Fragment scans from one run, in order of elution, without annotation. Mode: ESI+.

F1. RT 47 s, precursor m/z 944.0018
[
204.0141 [7]
289.1253 [7]
375.9702 [4]
461.9764 [2]
524.9912 [9]
530.8196 [4]
637.0208 [2]
664.6797 [3]
785.9707 [3]
864.0041 [5]
927.6063 [4]
935.3669 [3]
943.9940 [100]
]

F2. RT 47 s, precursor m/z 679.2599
[
330.0062 [4]
331.0762 [5]
331.2251 [6]
337.1048 [62]
338.1100 [19]
339.1128 [4]
361.8600 [2]
365.1367 [100]
366.0226 [3]
366.1413 [22]
366.9612 [4]
367.1508 [7]
381.8636 [4]
385.1096 [3]
405.9941 [6]
446.9371 [3]
485.2344 [4]
507.0863 [3]
]

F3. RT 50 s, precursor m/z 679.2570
[
153.0347 [3]
233.0889 [3]
241.1313 [4]
285.0383 [4]
337.0326 [4]
337.1032 [69]
337.1729 [3]
338.0617 [3]
338.1001 [16]
339.0775 [3]
340.0933 [3]
365.0338 [5]
365.1373 [100]
366.0285 [8]
366.1398 [21]
367.1302 [5]
438.9879 [5]
479.0331 [4]
]

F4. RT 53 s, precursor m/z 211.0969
[
105.0335 [38]
123.0406 [17]
129.1286 [23]
148.0359 [4]
149.0569 [100]
150.0671 [18]
166.0300 [15]
195.1313 [4]
211.0997 [53]
]

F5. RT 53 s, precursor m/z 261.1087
[
132.0985 [12]
189.7971 [3]
195.9159 [11]
198.1429 [21]
205.0245 [16]
209.0354 [12]
217.0802 [12]
227.1670 [19]
238.0174 [12]
244.1250 [14]
251.8203 [5]
261.1079 [100]
]

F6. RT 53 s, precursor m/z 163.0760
[
97.9934 [8]
105.0314 [33]
122.0101 [16]
161.0073 [20]
163.0798 [100]
]

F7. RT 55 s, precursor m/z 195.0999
[
100.0887 [75]
105.0353 [100]
106.0361 [65]
133.0604 [22]
133.0813 [42]
168.1281 [41]
168.9943 [55]
177.1102 [47]
]

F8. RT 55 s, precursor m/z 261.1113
[
164.9058 [85]
171.0519 [62]
191.0568 [29]
218.0520 [69]
219.0553 [52]
240.0835 [41]
243.1244 [100]
244.1534 [41]
]

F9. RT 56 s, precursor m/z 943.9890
[
205.9830 [6]
319.1995 [7]
400.9131 [5]
456.8266 [7]
488.9168 [5]
554.8496 [4]
554.9656 [7]
603.2523 [5]
639.3685 [5]
645.0282 [4]
702.9276 [6]
756.9011 [5]
796.6432 [6]
818.8421 [6]
844.1396 [6]
857.1885 [6]
940.0018 [6]
943.9995 [100]
]

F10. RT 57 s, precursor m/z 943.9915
[
267.1593 [9]
337.0876 [14]
339.2041 [9]
352.9174 [13]
379.8015 [8]
398.8179 [8]
444.0267 [11]
537.8615 [10]
560.9322 [8]
563.2013 [8]
582.2216 [11]
663.3525 [8]
673.9589 [8]
693.5578 [10]
712.0222 [15]
734.5808 [11]
847.9350 [7]
944.0016 [100]
]

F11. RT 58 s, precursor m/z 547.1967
[
140.1078 [2]
231.0480 [3]
233.0397 [4]
233.0788 [12]
241.0136 [3]
261.1042 [3]
288.0508 [4]
306.9658 [3]
309.0529 [5]
312.0327 [4]
337.1032 [100]
338.0268 [3]
338.1054 [22]
339.1226 [3]
366.1292 [3]
523.1565 [2]
532.2158 [3]
545.0789 [2]
]

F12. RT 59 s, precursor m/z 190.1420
[
132.0942 [12]
171.0149 [15]
190.1438 [100]
]

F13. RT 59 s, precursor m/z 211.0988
[
93.0656 [9]
104.9988 [11]
105.0383 [14]
109.0198 [9]
149.0273 [15]
149.0580 [100]
150.0643 [28]
163.0077 [2]
169.0278 [6]
170.0049 [9]
182.1193 [11]
195.1037 [9]
207.0185 [8]
207.0592 [9]
211.0988 [32]
]

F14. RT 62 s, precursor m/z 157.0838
[
112.0533 [4]
139.0769 [6]
140.0771 [5]
141.0943 [7]
146.9654 [9]
157.0838 [100]
]

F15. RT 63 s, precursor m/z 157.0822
[
110.0983 [10]
157.0853 [100]
]

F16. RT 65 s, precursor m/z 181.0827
[
130.9561 [26]
141.9154 [15]
159.9669 [27]
177.9695 [12]
181.0796 [100]
]

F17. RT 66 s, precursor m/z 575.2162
[
215.0233 [10]
238.9848 [8]
239.0356 [11]
261.0394 [9]
261.1092 [28]
262.0963 [9]
288.9396 [12]
297.0158 [8]
337.0496 [16]
337.1054 [64]
338.0959 [20]
339.2166 [13]
364.9903 [10]
365.1077 [40]
365.1380 [100]
366.1185 [40]
366.1464 [16]
368.9511 [9]
]

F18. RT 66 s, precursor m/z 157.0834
[
99.0396 [10]
139.0767 [9]
155.0482 [10]
157.0854 [100]
]

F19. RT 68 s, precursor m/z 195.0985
[
134.0896 [11]
177.0543 [15]
188.9725 [11]
195.1022 [100]
]

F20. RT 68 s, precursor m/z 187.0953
[
109.0647 [7]
123.0980 [24]
168.1286 [18]
169.0846 [38]
169.1922 [9]
187.0919 [100]
]

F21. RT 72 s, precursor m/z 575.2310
[
208.9980 [7]
243.0858 [10]
256.0257 [12]
261.0661 [12]
261.1038 [35]
262.8546 [11]
269.0493 [8]
291.1925 [8]
336.1443 [9]
337.0816 [22]
337.1067 [46]
338.0230 [10]
338.1130 [6]
339.2308 [10]
346.1344 [8]
365.0657 [8]
365.1364 [100]
366.1429 [20]
]

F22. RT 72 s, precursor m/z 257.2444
[
97.0959 [98]
149.1143 [95]
220.2102 [86]
223.0540 [98]
236.0339 [100]
239.2086 [50]
242.1730 [20]
247.0335 [52]
]

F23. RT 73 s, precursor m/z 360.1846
[
105.0321 [14]
153.0827 [12]
163.0360 [16]
163.0780 [100]
164.0532 [8]
175.0381 [7]
186.9999 [10]
217.1494 [10]
226.1092 [9]
269.0945 [7]
313.6674 [3]
333.2569 [7]
339.2173 [6]
340.0842 [6]
343.1248 [7]
355.1750 [6]
357.2027 [7]
]

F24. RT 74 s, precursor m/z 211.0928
[
105.0374 [28]
109.1038 [15]
117.0002 [17]
149.0216 [15]
149.0620 [100]
149.9865 [7]
150.0641 [28]
153.0403 [13]
164.0347 [16]
187.0217 [17]
192.1067 [20]
193.0429 [10]
]

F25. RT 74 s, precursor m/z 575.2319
[
229.1588 [8]
231.0896 [11]
233.0633 [11]
261.0190 [10]
261.1087 [34]
265.1319 [13]
287.0593 [8]
311.2259 [14]
337.0364 [11]
337.0800 [53]
337.1039 [42]
338.0832 [15]
338.1105 [17]
365.1336 [100]
366.1067 [14]
366.1465 [16]
471.1107 [19]
553.0679 [10]
]

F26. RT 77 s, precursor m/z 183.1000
[
115.9653 [6]
124.0773 [7]
139.0773 [5]
139.1216 [6]
141.9599 [8]
154.9424 [5]
155.1025 [4]
159.9623 [16]
160.9706 [5]
165.0937 [10]
166.0649 [6]
183.0993 [100]
]

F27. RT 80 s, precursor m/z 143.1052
[
97.1033 [12]
98.0998 [23]
107.0885 [22]
125.0981 [100]
]

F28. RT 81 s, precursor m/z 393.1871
[
183.0697 [11]
207.0733 [15]
217.0759 [12]
233.0547 [29]
233.0823 [100]
234.0901 [12]
267.0576 [10]
303.1877 [10]
327.1322 [11]
329.1554 [9]
369.2070 [9]
374.9640 [11]
391.1171 [13]
]

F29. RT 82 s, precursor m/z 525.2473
[
98.9842 [8]
175.9958 [7]
183.0836 [8]
213.0443 [10]
213.1087 [10]
244.9324 [9]
258.0017 [8]
337.0583 [12]
337.1065 [36]
344.9026 [7]
359.2265 [7]
365.0409 [26]
365.1300 [100]
366.1146 [19]
367.1523 [9]
386.1501 [6]
417.2335 [8]
425.0926 [6]
]

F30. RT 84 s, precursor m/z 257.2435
[
89.0628 [100]
159.0763 [48]
252.9305 [64]
]

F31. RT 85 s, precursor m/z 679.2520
[
126.0598 [3]
301.1800 [5]
305.0695 [3]
307.0211 [3]
335.1579 [3]
337.0233 [5]
337.1024 [64]
338.0490 [3]
338.1119 [17]
339.1115 [6]
349.7213 [3]
365.1311 [100]
366.1396 [22]
412.8460 [3]
427.1060 [3]
432.0415 [3]
434.1813 [3]
559.1858 [3]
]

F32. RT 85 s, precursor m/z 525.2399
[
235.0774 [6]
245.0620 [4]
247.0719 [4]
253.0378 [5]
262.0097 [8]
323.0431 [5]
337.0977 [15]
338.1125 [6]
365.0634 [5]
365.1322 [100]
366.1281 [11]
367.1246 [7]
367.1448 [10]
370.9326 [8]
389.0975 [6]
410.1548 [5]
511.9592 [5]
523.2401 [5]
]

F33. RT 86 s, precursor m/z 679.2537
[
243.0892 [3]
247.0731 [3]
267.1057 [3]
336.8954 [4]
337.0310 [4]
337.0956 [31]
338.0491 [3]
338.1082 [14]
339.1048 [9]
365.1371 [100]
366.0746 [3]
366.1400 [24]
367.1448 [3]
420.0345 [3]
420.7288 [3]
533.0990 [3]
652.9992 [3]
660.9489 [5]
]

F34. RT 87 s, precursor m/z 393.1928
[
149.0305 [10]
167.0367 [9]
182.7901 [12]
183.0420 [11]
183.1035 [23]
233.0409 [13]
233.0762 [100]
234.0585 [9]
261.1175 [12]
292.1632 [12]
301.2130 [10]
324.8822 [11]
352.1954 [11]
359.1885 [15]
366.1991 [8]
371.3003 [9]
387.0529 [10]
387.2412 [8]
]

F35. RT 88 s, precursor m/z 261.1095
[
143.1046 [11]
199.0542 [10]
217.0647 [9]
225.1525 [10]
261.1061 [100]
]

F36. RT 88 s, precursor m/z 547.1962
[
118.0793 [4]
175.1031 [3]
216.0527 [3]
225.1190 [5]
233.0265 [4]
233.0761 [11]
234.0793 [7]
249.3025 [3]
335.8977 [4]
337.0336 [5]
337.1030 [100]
337.7136 [4]
338.0250 [8]
338.0668 [8]
338.1094 [37]
346.0975 [5]
365.1307 [4]
385.0498 [3]
]

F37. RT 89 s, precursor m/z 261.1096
[
143.1123 [12]
145.1070 [18]
153.0894 [5]
182.1195 [17]
219.0743 [14]
220.1143 [16]
221.0781 [23]
261.1083 [100]
]

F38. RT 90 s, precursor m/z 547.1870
[
205.0777 [4]
233.0747 [10]
234.0912 [6]
268.9735 [7]
307.1022 [4]
335.2633 [4]
337.1041 [100]
337.9196 [5]
338.1162 [17]
346.0332 [5]
355.0919 [4]
365.0325 [4]
372.9971 [4]
389.2112 [4]
453.4180 [2]
500.0757 [5]
526.9818 [5]
]

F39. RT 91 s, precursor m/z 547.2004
[
115.9309 [4]
158.0851 [6]
181.0929 [4]
233.0797 [19]
236.9844 [4]
257.9492 [4]
287.0373 [5]
337.0222 [8]
337.0595 [45]
337.1039 [100]
338.0907 [11]
338.1131 [11]
339.1228 [5]
339.2090 [6]
351.0602 [4]
385.9543 [4]
391.1112 [4]
453.9426 [5]
]

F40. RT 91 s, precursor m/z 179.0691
[
178.9303 [16]
179.0280 [15]
179.0685 [100]
179.1154 [14]
]

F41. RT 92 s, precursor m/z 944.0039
[
163.0722 [57]
307.6792 [56]
337.0810 [64]
339.2259 [66]
344.9105 [77]
368.8758 [64]
425.4774 [89]
490.7531 [33]
546.9283 [98]
618.8258 [100]
645.0882 [80]
663.3726 [100]
769.1969 [34]
783.0948 [70]
789.9491 [49]
790.9681 [33]
941.5923 [66]
]

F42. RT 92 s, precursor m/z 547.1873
[
233.0509 [5]
233.0755 [13]
246.9551 [4]
266.0888 [4]
321.1957 [3]
336.9961 [3]
337.0122 [4]
337.1003 [100]
338.0489 [5]
338.0874 [11]
338.1072 [15]
339.0891 [6]
355.1932 [3]
361.1896 [5]
365.1223 [5]
365.1456 [5]
412.9763 [5]
459.0137 [4]
]

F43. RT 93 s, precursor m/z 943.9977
[
185.9535 [63]
424.4754 [100]
426.7904 [85]
449.5276 [74]
504.9796 [84]
560.9214 [60]
631.8964 [44]
677.9875 [71]
731.9348 [72]
733.7079 [31]
755.0740 [34]
899.1511 [50]
925.3439 [24]
942.0943 [25]
]

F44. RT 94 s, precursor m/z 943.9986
[
197.0718 [6]
337.1029 [7]
365.1300 [7]
376.9103 [5]
379.1794 [6]
399.1058 [7]
414.1311 [7]
426.8764 [7]
440.9085 [5]
458.9754 [5]
621.4724 [7]
633.2763 [6]
639.9322 [8]
662.1129 [4]
677.9905 [6]
903.9514 [6]
941.2717 [6]
943.9988 [100]
]

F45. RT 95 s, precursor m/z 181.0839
[
131.9630 [2]
154.9220 [3]
159.9764 [7]
177.9675 [4]
181.0838 [100]
]

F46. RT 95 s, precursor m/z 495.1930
[
183.1018 [9]
247.0688 [8]
264.9705 [7]
283.0891 [14]
313.9103 [6]
335.1772 [2]
337.0006 [6]
337.0472 [14]
337.1048 [100]
338.1163 [34]
339.1136 [7]
493.2903 [4]
]

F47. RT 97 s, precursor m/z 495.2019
[
183.0896 [3]
211.0465 [4]
239.0920 [3]
334.1130 [5]
336.1070 [4]
337.0197 [5]
337.1025 [100]
337.1736 [2]
338.0651 [11]
338.1118 [23]
340.1151 [4]
341.0840 [6]
341.1383 [3]
369.1599 [2]
413.2410 [4]
423.2370 [3]
445.0501 [4]
493.0682 [4]
]

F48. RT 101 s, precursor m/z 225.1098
[
122.0195 [12]
141.9779 [5]
167.1035 [17]
177.9536 [18]
179.1354 [16]
191.1844 [10]
207.1366 [19]
225.1069 [100]
]

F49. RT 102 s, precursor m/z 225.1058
[
105.0300 [15]
107.0519 [15]
107.0867 [13]
109.0867 [16]
137.0896 [14]
159.9543 [9]
195.0682 [3]
198.9555 [11]
209.1510 [13]
225.1086 [100]
]

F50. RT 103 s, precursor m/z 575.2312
[
225.0475 [9]
261.0174 [10]
261.1093 [23]
262.0964 [9]
262.1221 [9]
265.1578 [10]
331.2108 [8]
335.1824 [9]
337.1019 [49]
338.0982 [9]
365.1344 [100]
366.0847 [9]
366.1248 [20]
366.1481 [16]
367.1439 [11]
383.1101 [9]
490.3361 [14]
512.8950 [8]
]

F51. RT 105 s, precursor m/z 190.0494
[
144.0450 [13]
145.1064 [20]
162.0253 [15]
162.0533 [54]
163.0698 [32]
173.0418 [13]
181.9515 [11]
190.0525 [100]
]

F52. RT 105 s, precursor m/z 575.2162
[
191.0298 [13]
217.1053 [10]
232.8130 [11]
233.0743 [12]
233.0987 [10]
260.7704 [15]
261.0919 [31]
262.1177 [11]
321.1978 [16]
336.9776 [10]
337.0946 [43]
338.1257 [31]
365.1367 [100]
366.0456 [10]
366.1411 [33]
381.2127 [15]
543.1364 [10]
558.0787 [10]
]

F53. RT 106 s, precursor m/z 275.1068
[
209.0187 [74]
213.0853 [81]
215.0296 [69]
217.1046 [100]
223.1241 [48]
232.0755 [35]
233.0447 [56]
240.1409 [63]
259.0100 [44]
259.0824 [44]
273.0463 [44]
273.2022 [70]
]

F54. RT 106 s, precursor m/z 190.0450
[
128.1051 [32]
148.0827 [35]
162.0558 [100]
173.0778 [42]
]

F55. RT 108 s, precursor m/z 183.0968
[
123.0799 [15]
125.9641 [11]
137.1068 [15]
138.0551 [11]
139.0801 [18]
141.9521 [9]
156.0716 [11]
159.9580 [25]
165.0323 [16]
174.1491 [6]
177.9778 [9]
183.0952 [100]
]

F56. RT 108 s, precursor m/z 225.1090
[
107.0435 [22]
213.9537 [11]
225.1055 [100]
]

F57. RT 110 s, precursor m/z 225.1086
[
127.1173 [70]
149.0110 [100]
153.9934 [72]
]

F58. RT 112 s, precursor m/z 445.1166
[
139.0414 [17]
163.0805 [28]
233.0778 [100]
241.1131 [40]
262.1082 [27]
275.0717 [22]
303.1131 [16]
320.0991 [9]
320.3119 [10]
321.7631 [15]
410.0258 [28]
442.2438 [20]
]

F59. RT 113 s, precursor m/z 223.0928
[
176.8256 [5]
223.0928 [100]
]

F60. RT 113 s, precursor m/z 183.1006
[
113.9654 [51]
123.0679 [70]
125.0630 [69]
130.9462 [69]
131.0931 [97]
133.0507 [94]
159.9705 [49]
165.0419 [46]
165.0895 [100]
166.0456 [66]
177.8785 [41]
177.9837 [80]
]

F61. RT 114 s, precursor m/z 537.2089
[
126.8369 [3]
177.0532 [3]
188.0054 [3]
223.0893 [8]
225.0544 [3]
225.1086 [18]
267.1488 [4]
283.0965 [4]
291.0767 [2]
292.0928 [3]
331.2021 [2]
337.1018 [100]
338.0146 [3]
338.1104 [23]
339.1067 [8]
339.1362 [3]
357.2292 [3]
365.1312 [7]
]

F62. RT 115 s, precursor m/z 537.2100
[
149.0602 [3]
217.0415 [5]
221.0564 [4]
223.0537 [3]
223.0985 [4]
224.0279 [4]
225.1088 [8]
226.1190 [3]
267.0258 [3]
268.0554 [3]
270.0843 [3]
337.0142 [4]
337.1053 [100]
338.0674 [11]
338.1079 [46]
364.1033 [3]
365.1403 [8]
496.2986 [4]
]

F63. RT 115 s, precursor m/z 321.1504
[
90.0290 [17]
249.0580 [11]
285.0417 [11]
303.0909 [14]
303.1439 [100]
304.1197 [25]
314.0362 [16]
319.1531 [13]
321.1476 [96]
]

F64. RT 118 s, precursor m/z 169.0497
[
108.0170 [9]
141.0520 [18]
142.0476 [13]
144.1276 [4]
151.0782 [25]
152.0791 [17]
169.0470 [100]
]

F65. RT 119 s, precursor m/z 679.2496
[
163.0365 [3]
192.9839 [2]
255.0766 [3]
311.0490 [2]
336.9642 [2]
337.1015 [45]
338.0490 [3]
338.1109 [11]
339.0806 [2]
363.0099 [2]
365.0519 [3]
365.1338 [100]
366.0689 [3]
366.1290 [20]
367.1391 [8]
407.0266 [2]
514.9530 [2]
]

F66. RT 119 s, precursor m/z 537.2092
[
188.0698 [2]
223.0908 [5]
225.1055 [4]
303.0785 [2]
305.2230 [3]
331.0073 [2]
337.0318 [13]
337.1037 [100]
338.1079 [24]
339.1147 [4]
365.1414 [4]
]

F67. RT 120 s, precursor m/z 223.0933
[
93.0733 [2]
164.1024 [2]
165.0365 [2]
167.0333 [1]
190.8288 [1]
193.0489 [3]
196.1092 [2]
205.0897 [2]
223.0909 [100]
]

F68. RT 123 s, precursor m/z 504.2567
[
89.0460 [7]
130.1295 [5]
137.1033 [7]
172.1321 [12]
188.1177 [5]
190.1436 [100]
191.1475 [11]
224.1201 [6]
265.1369 [6]
267.0582 [5]
267.0965 [5]
294.1508 [6]
300.0912 [7]
314.1758 [6]
337.1006 [7]
337.1246 [5]
346.1552 [6]
349.1085 [6]
]

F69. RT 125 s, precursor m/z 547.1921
[
183.0608 [6]
233.0402 [4]
233.0854 [18]
233.1556 [9]
234.0794 [6]
259.0315 [6]
277.0940 [4]
300.1411 [6]
300.6899 [6]
337.0273 [5]
337.1036 [100]
338.0591 [5]
338.1088 [27]
339.0999 [4]
385.1210 [7]
387.1285 [6]
507.0271 [5]
544.3112 [5]
]

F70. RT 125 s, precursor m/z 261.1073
[
85.1058 [17]
143.0748 [10]
146.0441 [34]
170.0906 [14]
172.1305 [11]
175.0455 [9]
181.0246 [11]
199.9894 [12]
214.1263 [14]
217.0058 [15]
242.0460 [17]
242.1573 [19]
242.1957 [14]
243.0557 [26]
243.1603 [15]
257.0304 [13]
257.0641 [18]
261.1048 [100]
]

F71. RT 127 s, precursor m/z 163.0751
[
99.0798 [29]
100.1048 [17]
105.0354 [25]
129.0880 [13]
144.0173 [9]
163.0727 [100]
]

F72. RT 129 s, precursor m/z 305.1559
[
111.0197 [52]
137.0589 [100]
138.0520 [60]
138.0655 [57]
211.1094 [31]
226.0945 [50]
233.1539 [41]
245.0342 [45]
257.0751 [36]
260.1790 [38]
262.1187 [40]
285.1814 [50]
286.0873 [36]
286.1745 [21]
287.1497 [36]
303.0743 [33]
303.1202 [30]
303.1752 [38]
]

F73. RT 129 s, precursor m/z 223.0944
[
105.0232 [96]
109.0957 [94]
121.0262 [100]
167.0350 [85]
187.1248 [68]
]

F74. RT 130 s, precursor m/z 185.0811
[
84.9631 [8]
95.0852 [6]
139.0254 [7]
141.0546 [6]
153.0067 [12]
153.0305 [9]
153.0553 [12]
154.0379 [8]
154.0676 [23]
162.0051 [7]
168.1376 [7]
171.0495 [8]
185.0780 [100]
]

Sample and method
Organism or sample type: Homo sapiens
Acquired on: maXis
Study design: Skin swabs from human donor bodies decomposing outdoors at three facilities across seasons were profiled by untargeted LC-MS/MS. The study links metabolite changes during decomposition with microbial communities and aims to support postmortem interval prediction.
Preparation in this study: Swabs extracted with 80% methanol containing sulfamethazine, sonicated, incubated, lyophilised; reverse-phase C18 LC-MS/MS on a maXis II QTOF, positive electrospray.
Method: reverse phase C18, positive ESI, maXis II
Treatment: decomposition of donor body outdoors
Extract: 80% methanol
Clinical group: deceased
Material: skin swab
Title: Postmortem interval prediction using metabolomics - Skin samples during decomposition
